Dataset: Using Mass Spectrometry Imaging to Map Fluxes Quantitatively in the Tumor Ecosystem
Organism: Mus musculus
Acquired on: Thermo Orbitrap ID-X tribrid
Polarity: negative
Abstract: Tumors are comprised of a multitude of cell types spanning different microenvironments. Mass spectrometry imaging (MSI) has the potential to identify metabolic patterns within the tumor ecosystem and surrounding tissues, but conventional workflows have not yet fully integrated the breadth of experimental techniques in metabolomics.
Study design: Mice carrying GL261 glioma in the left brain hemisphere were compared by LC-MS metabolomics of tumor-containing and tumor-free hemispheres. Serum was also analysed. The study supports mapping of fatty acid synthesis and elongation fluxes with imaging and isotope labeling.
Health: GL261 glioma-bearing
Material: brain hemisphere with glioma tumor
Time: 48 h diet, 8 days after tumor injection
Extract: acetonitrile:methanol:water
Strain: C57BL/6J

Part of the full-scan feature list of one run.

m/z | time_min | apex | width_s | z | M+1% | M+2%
157.051 | 1.78 | 1.9e3 | 17 | - | - | -
452.280 | 1.81 | 1.9e4 | 7 | 1 | 23 | -
480.311 | 1.81 | 1.8e4 | 15 | - | - | -
500.280 | 1.81 | 8.3e3 | 17 | - | - | -
147.066 | 1.81 | 7.4e3 | 11 | - | - | -
129.056 | 1.81 | 4.0e3 | 11 | - | - | -
220.065 | 1.81 | 3.7e3 | 6 | - | - | -
239.140 | 1.81 | 3.2e3 | 25 | - | - | -
159.066 | 1.81 | 2.9e3 | 19 | - | - | -
265.148 | 1.81 | 2.9e3 | 29 | - | - | -
554.312 | 1.81 | 2.8e3 | 6 | - | - | -
122.033 | 1.81 | 2.6e3 | 8 | - | - | -
162.982 | 1.81 | 2.4e3 | 15 | - | - | -
88.004 | 1.81 | 2.3e3 | 17 | - | - | -
290.776 | 1.81 | 1.9e3 | 13 | - | - | -
143.035 | 1.84 | 1.8e4 | 7 | - | - | -
187.109 | 1.84 | 1.7e4 | 5 | - | - | -
117.056 | 1.84 | 1.7e4 | 7 | - | - | -
159.030 | 1.84 | 1.5e4 | 5 | - | - | -
122.044 | 1.84 | 1.4e4 | 5 | - | - | -
141.019 | 1.84 | 1.1e4 | 5 | - | - | -
85.029 | 1.84 | 9.5e3 | 6 | - | - | -
113.024 | 1.84 | 8.4e3 | 7 | - | - | -
155.035 | 1.84 | 8.1e3 | 11 | - | - | -
175.025 | 1.84 | 8.0e3 | 7 | - | - | -
425.232 | 1.84 | 7.7e3 | 5 | - | - | -
137.036 | 1.84 | 7.0e3 | 7 | - | - | -
171.030 | 1.84 | 6.2e3 | 9 | - | - | -
79.957 | 1.84 | 5.9e3 | 7 | - | - | -
187.098 | 1.84 | 5.6e3 | 6 | - | - | -
173.046 | 1.84 | 5.1e3 | 5 | - | - | -
97.030 | 1.84 | 4.9e3 | 9 | - | - | -
89.013 | 1.84 | 4.7e3 | 9 | - | - | -
161.046 | 1.84 | 3.9e3 | 7 | - | - | -
185.046 | 1.84 | 3.8e3 | 7 | - | - | -
127.040 | 1.84 | 3.4e3 | 7 | - | - | -
83.014 | 1.84 | 3.2e3 | 11 | - | - | -
175.061 | 1.84 | 2.9e3 | 17 | - | - | -
88.012 | 1.84 | 2.9e3 | 9 | - | - | -
99.045 | 1.84 | 1.8e3 | 9 | - | - | -
481.750 | 1.87 | 2.2e4 | 5 | - | - | -
236.005 | 1.87 | 2.0e4 | 5 | - | - | -
130.051 | 1.87 | 2.0e4 | 7 | - | - | -
241.083 | 1.87 | 1.4e4 | 5 | - | - | -
481.247 | 1.87 | 1.2e4 | 5 | - | - | -
101.999 | 1.87 | 1.1e4 | 5 | - | - | -
113.036 | 1.87 | 1.1e4 | 11 | - | - | -
101.943 | 1.87 | 1.1e4 | 5 | - | - | -
139.004 | 1.87 | 9.6e3 | 5 | - | - | -
157.123 | 1.87 | 9.3e3 | 15 | - | - | -
173.496 | 1.87 | 9.1e3 | 7 | - | - | -
145.051 | 1.87 | 8.9e3 | 7 | - | - | -
161.009 | 1.87 | 8.3e3 | 11 | - | - | -
471.261 | 1.87 | 7.6e3 | 5 | - | - | -
166.017 | 1.87 | 7.4e3 | 7 | - | - | -
133.051 | 1.87 | 7.1e3 | 9 | - | - | -
101.942 | 1.87 | 6.4e3 | 5 | - | - | -
101.998 | 1.87 | 6.2e3 | 5 | - | - | -
131.071 | 1.87 | 6.0e3 | 5 | - | - | -
457.246 | 1.87 | 5.5e3 | 5 | - | - | -
160.061 | 1.87 | 5.4e3 | 5 | - | - | -
102.055 | 1.87 | 5.3e3 | 5 | - | - | -
221.030 | 1.87 | 4.8e3 | 7 | - | - | -
140.986 | 1.87 | 4.8e3 | 17 | - | - | -
494.254 | 1.87 | 4.4e3 | 5 | - | - | -
115.039 | 1.87 | 3.8e3 | 11 | - | - | -
297.153 | 1.87 | 3.6e3 | 20 | - | - | -
93.019 | 1.87 | 3.6e3 | 11 | - | - | -
102.056 | 1.87 | 3.4e3 | 28 | - | - | -
173.082 | 1.87 | 2.9e3 | 7 | - | - | -
143.071 | 1.87 | 2.3e3 | 13 | - | - | -
134.895 | 1.87 | 2.2e3 | 7 | - | - | -
86.025 | 1.87 | 2.1e3 | 13 | - | - | -
189.004 | 1.90 | 1.1e4 | 5 | - | - | -
117.019 | 1.90 | 9.1e3 | 9 | - | - | -
88.041 | 1.90 | 8.6e3 | 17 | - | - | -
378.241 | 1.90 | 6.0e3 | 7 | - | - | -
130.931 | 1.90 | 4.6e3 | 11 | - | - | -
281.099 | 1.93 | 8.1e3 | 9 | - | - | -
188.045 | 1.93 | 7.4e3 | 7 | - | - | -
400.055 | 1.93 | 1.8e3 | 7 | - | - | -
326.188 | 1.93 | 1.7e3 | 33 | - | - | -
187.038 | 1.96 | 1.8e4 | 20 | - | - | -
235.954 | 1.96 | 6.8e3 | 13 | - | - | -
187.037 | 1.96 | 5.1e3 | 15 | - | - | -
339.200 | 1.96 | 3.8e3 | 17 | - | - | -
146.966 | 1.96 | 2.5e3 | 7 | - | - | -
273.077 | 1.96 | 1.9e3 | 9 | - | - | -
89.016 | 1.99 | 2.4e3 | 28 | - | - | -
162.982 | 1.99 | 1.7e3 | 36 | - | - | -
77.970 | 2.02 | 5.8e3 | 16 | - | - | -
336.899 | 2.02 | 3.7e3 | 20 | - | - | -
483.260 | 2.02 | 3.3e3 | 11 | - | - | -
312.172 | 2.02 | 3.0e3 | 7 | - | - | -
89.002 | 2.02 | 2.5e3 | 20 | - | - | -
190.072 | 2.02 | 2.5e3 | 9 | - | - | -
316.122 | 2.02 | 2.4e3 | 11 | - | - | -
154.947 | 2.05 | 8.2e3 | 15 | - | - | -
325.185 | 2.05 | 7.9e3 | 24 | - | - | -
297.154 | 2.05 | 4.1e3 | 13 | - | - | -
339.201 | 2.05 | 2.9e3 | 22 | - | - | -
248.080 | 2.05 | 2.6e3 | 52 | - | - | -
111.019 | 2.08 | 2.1e4 | 11 | - | - | -
221.012 | 2.08 | 1.4e4 | 15 | - | - | -
173.494 | 2.08 | 1.2e4 | 16 | - | - | -
89.004 | 2.08 | 5.3e3 | 15 | - | - | -
89.034 | 2.08 | 2.9e3 | 20 | - | - | -
452.928 | 2.08 | 2.8e3 | 15 | - | - | -
88.993 | 2.08 | 2.6e3 | 18 | - | - | -
89.036 | 2.08 | 2.6e3 | 24 | - | - | -
89.013 | 2.08 | 2.4e3 | 18 | - | - | -
88.992 | 2.08 | 2.2e3 | 24 | - | - | -
89.043 | 2.08 | 1.8e3 | 20 | - | - | -
287.990 | 2.08 | 1.7e3 | 11 | - | - | -
181.050 | 2.12 | 1.6e4 | 5 | 1 | 22 | -
89.028 | 2.12 | 1.4e4 | 11 | - | - | -
89.031 | 2.12 | 1.0e4 | 7 | - | - | -
89.028 | 2.12 | 9.8e3 | 9 | - | - | -
311.169 | 2.12 | 8.5e3 | 35 | - | - | -
89.018 | 2.12 | 6.2e3 | 9 | - | - | -
89.030 | 2.12 | 5.7e3 | 24 | - | - | -
115.021 | 2.12 | 5.6e3 | 16 | - | - | -
89.017 | 2.12 | 5.1e3 | 15 | - | - | -
192.998 | 2.12 | 5.1e3 | 13 | - | - | -
88.997 | 2.12 | 2.3e3 | 20 | - | - | -
89.076 | 2.12 | 2.2e3 | 16 | - | - | -
89.057 | 2.12 | 2.1e3 | 18 | - | - | -
89.005 | 2.12 | 2.0e3 | 22 | - | - | -
89.056 | 2.12 | 1.9e3 | 22 | - | - | -
89.042 | 2.12 | 1.8e3 | 18 | - | - | -
173.496 | 2.15 | 1.1e4 | 11 | - | - | -
269.980 | 2.15 | 7.2e3 | 9 | - | - | -
288.986 | 2.15 | 5.1e3 | 15 | - | - | -
227.067 | 2.15 | 5.1e3 | 11 | - | - | -
160.061 | 2.15 | 4.7e3 | 15 | - | - | -
88.773 | 2.15 | 3.5e3 | 16 | - | - | -
196.028 | 2.15 | 3.4e3 | 11 | - | - | -
348.954 | 2.15 | 2.8e3 | 18 | - | - | -
178.018 | 2.15 | 2.7e3 | 11 | - | - | -
92.032 | 2.15 | 2.5e3 | 18 | - | - | -
89.276 | 2.15 | 2.3e3 | 26 | - | - | -
89.029 | 2.18 | 6.7e3 | 28 | - | - | -
89.030 | 2.18 | 5.1e3 | 18 | - | - | -
325.185 | 2.18 | 5.0e3 | 19 | - | - | -
201.058 | 2.18 | 4.2e3 | 26 | - | - | -
271.975 | 2.18 | 3.5e3 | 15 | - | - | -
74.991 | 2.18 | 3.4e3 | 16 | - | - | -
272.973 | 2.18 | 2.5e3 | 11 | - | - | -
298.990 | 2.18 | 2.4e3 | 21 | - | - | -
88.973 | 2.18 | 2.3e3 | 22 | - | - | -
89.050 | 2.18 | 2.2e3 | 24 | - | - | -
88.999 | 2.18 | 1.6e3 | 18 | - | - | -
135.045 | 2.21 | 7.5e3 | 11 | - | - | -
157.123 | 2.21 | 6.2e3 | 7 | - | - | -
482.256 | 2.21 | 5.1e3 | 21 | - | - | -
163.040 | 2.21 | 3.9e3 | 13 | - | - | -
348.951 | 2.21 | 2.7e3 | 20 | - | - | -
257.925 | 2.21 | 2.4e3 | 23 | - | - | -
474.842 | 2.21 | 2.2e3 | 16 | - | - | -
708.350 | 2.21 | 2.0e3 | 20 | - | - | -
723.022 | 2.21 | 1.8e3 | 26 | - | - | -
154.947 | 2.24 | 1.9e4 | 11 | - | - | -
172.958 | 2.24 | 1.6e4 | 15 | - | - | -
128.035 | 2.24 | 8.7e3 | 11 | - | - | -
83.025 | 2.24 | 7.4e3 | 9 | - | - | -
130.051 | 2.24 | 4.7e3 | 11 | - | - | -
78.967 | 2.24 | 4.3e3 | 17 | - | - | -
131.034 | 2.24 | 1.7e3 | 11 | - | - | -
134.047 | 2.27 | 2.1e4 | 11 | - | - | -
119.035 | 2.27 | 7.8e3 | 9 | - | - | -
75.009 | 2.27 | 3.4e3 | 8 | - | - | -
79.957 | 2.27 | 2.9e3 | 11 | - | - | -
102.056 | 2.27 | 2.3e3 | 8 | - | - | -
194.939 | 2.27 | 2.0e3 | 24 | - | - | -
175.025 | 2.30 | 8.1e3 | 10 | - | - | -
73.029 | 2.30 | 5.0e3 | 12 | - | - | -
98.025 | 2.30 | 3.0e3 | 11 | - | - | -
152.002 | 2.33 | 1.9e4 | 6 | - | - | -
157.123 | 2.33 | 7.9e3 | 10 | - | - | -
258.921 | 2.33 | 6.9e3 | 34 | - | - | -
78.967 | 2.33 | 6.3e3 | 8 | - | - | -
101.061 | 2.33 | 5.1e3 | 24 | - | - | -
147.030 | 2.33 | 4.5e3 | 13 | - | - | -
169.018 | 2.33 | 4.4e3 | 10 | - | - | -
335.902 | 2.33 | 2.9e3 | 28 | - | - | -
482.754 | 2.33 | 2.8e3 | 17 | - | - | -
242.176 | 2.33 | 2.2e3 | 30 | - | - | -
397.865 | 2.33 | 1.5e3 | 17 | - | - | -
336.899 | 2.36 | 1.4e4 | 25 | 1 | 16 | 18
83.025 | 2.36 | 1.1e4 | 8 | - | - | -
87.045 | 2.36 | 8.1e3 | 8 | - | - | -
191.020 | 2.36 | 7.7e3 | 12 | - | - | -
187.025 | 2.36 | 7.2e3 | 8 | - | - | -
88.041 | 2.36 | 5.5e3 | 12 | - | - | -
93.019 | 2.36 | 3.7e3 | 13 | - | - | -
325.185 | 2.36 | 3.5e3 | 19 | - | - | -
171.030 | 2.36 | 3.3e3 | 10 | - | - | -
414.876 | 2.36 | 3.0e3 | 23 | - | - | -
360.990 | 2.36 | 2.4e3 | 10 | - | - | -
117.056 | 2.36 | 2.4e3 | 21 | - | - | -
